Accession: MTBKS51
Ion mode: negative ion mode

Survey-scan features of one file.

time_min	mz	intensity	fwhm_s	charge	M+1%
0.87	102.055	4.8e1	3	-	-
0.87	333.847	3.6e1	5	-	-
0.87	124.984	3.5e1	4	-	-
0.87	517.134	3.2e1	4	-	-
0.88	367.099	4.3e1	3	-	-
0.89	353.087	5.2e1	3	-	-
0.90	299.026	3.9e1	3	-	-
0.90	135.027	5.7e1	3	-	-
0.91	126.906	5.1e1	6	-	-
0.92	195.905	2.4e1	3	-	-
0.93	234.893	3.7e1	3	-	-
0.94	457.009	5.5e1	3	-	-
0.94	158.043	4.6e1	3	-	-
0.94	549.051	4.3e1	6	-	-
0.95	702.087	5.0e1	3	-	-
0.95	442.071	4.8e1	3	-	-
0.95	493.007	4.4e1	5	-	-
0.95	129.020	3.9e1	5	-	-
0.96	194.937	4.8e1	4	-	-
0.96	638.014	4.8e1	3	-	-
0.96	127.051	3.7e1	3	-	-
0.96	360.720	3.7e1	7	-	-
0.96	675.976	3.7e1	4	-	-
0.96	567.053	3.7e1	10	-	-
0.96	763.037	3.2e1	4	-	-
0.96	380.985	2.4e1	3	-	-
0.97	318.746	4.8e1	3	-	-
0.97	165.908	4.2e1	4	-	-
0.97	211.900	4.1e1	8	-	-
0.97	333.061	2.6e1	7	-	-
0.97	149.913	2.4e1	5	-	-
0.98	612.964	5.4e1	4	-	-
0.98	678.929	3.6e1	5	-	-
0.98	713.917	3.6e1	4	-	-
0.98	138.888	1.6e1	3	-	-
1.01	368.813	3.9e1	5	-	-
1.01	644.032	1.4e1	7	-	-
1.01	226.803	2.0e1	6	-	-
1.01	725.897	1.7e1	4	-	-
1.02	195.810	2.3e1	5	-	-
1.02	371.788	1.0e1	4	-	-
1.03	197.810	2.7e1	4	-	-
1.03	145.013	1.7e1	12	-	-
1.03	168.887	1.5e1	8	-	-
1.04	549.057	3.4e1	5	-	-
1.04	145.066	1.1e1	3	-	-
1.05	248.852	2.0e1	5	-	-
1.06	116.929	2.4e1	17	-	-
1.06	716.951	1.1e1	6	-	-
1.07	342.113	3.0e1	5	-	-
1.07	492.999	3.0e1	3	-	-
1.07	270.842	1.6e1	7	-	-
1.07	572.994	1.2e1	5	-	-
1.07	458.013	1.0e1	4	-	-
1.07	457.797	1.1e1	4	-	-
1.08	617.959	3.8e1	2	-	-
1.09	132.866	1.4e1	6	-	-
1.09	763.185	7.1e0	4	-	-
1.10	173.004	1.1e1	6	-	-
1.11	142.999	3.0e1	12	-	-
1.11	286.807	2.5e1	5	-	-
1.12	247.840	2.6e1	6	-	-
1.12	111.007	1.2e1	7	-	-
1.12	323.893	2.3e1	4	-	-
1.12	112.984	1.3e1	5	-	-
1.12	103.924	9.1e0	8	-	-
1.13	128.031	7.8e0	3	-	-
1.14	601.127	3.7e1	5	-	-
1.14	183.014	1.3e1	4	-	-
1.14	146.044	1.0e1	7	-	-
1.15	129.019	1.3e1	5	-	-
1.16	503.163	5.7e1	5	-	-
1.17	137.009	3.6e1	13	-	-
1.17	152.900	2.0e1	9	-	-
1.17	232.878	1.0e1	4	-	-
1.18	117.925	6.1e0	3	-	-
1.19	323.030	4.1e1	6	-	-
1.19	112.986	1.0e1	3	-	-
1.20	247.845	1.9e1	6	-	-
1.20	143.001	1.9e1	5	-	-
1.20	423.022	1.2e1	3	-	-
1.21	593.879	1.2e1	5	-	-
1.22	128.037	2.4e1	5	-	-
1.22	494.925	1.8e1	3	-	-
1.22	314.989	9.1e0	3	-	-
1.23	143.043	2.2e1	4	-	-
1.23	644.172	8.9e0	4	-	-
1.23	137.010	3.6e1	7	-	-
1.23	362.019	2.5e1	5	-	-
1.23	346.039	1.8e1	4	-	-
1.23	230.947	6.1e0	5	-	-
1.24	272.087	5.6e1	5	-	-
1.24	288.064	1.8e1	8	-	-
1.24	281.086	1.2e1	4	-	-
1.25	643.155	3.0e1	3	-	-
1.25	168.894	9.1e0	6	-	-
1.26	160.011	1.3e1	4	-	-
1.26	145.058	9.1e0	4	-	-
1.27	618.958	9.1e0	3	-	-
1.27	721.000	8.7e0	3	-	-
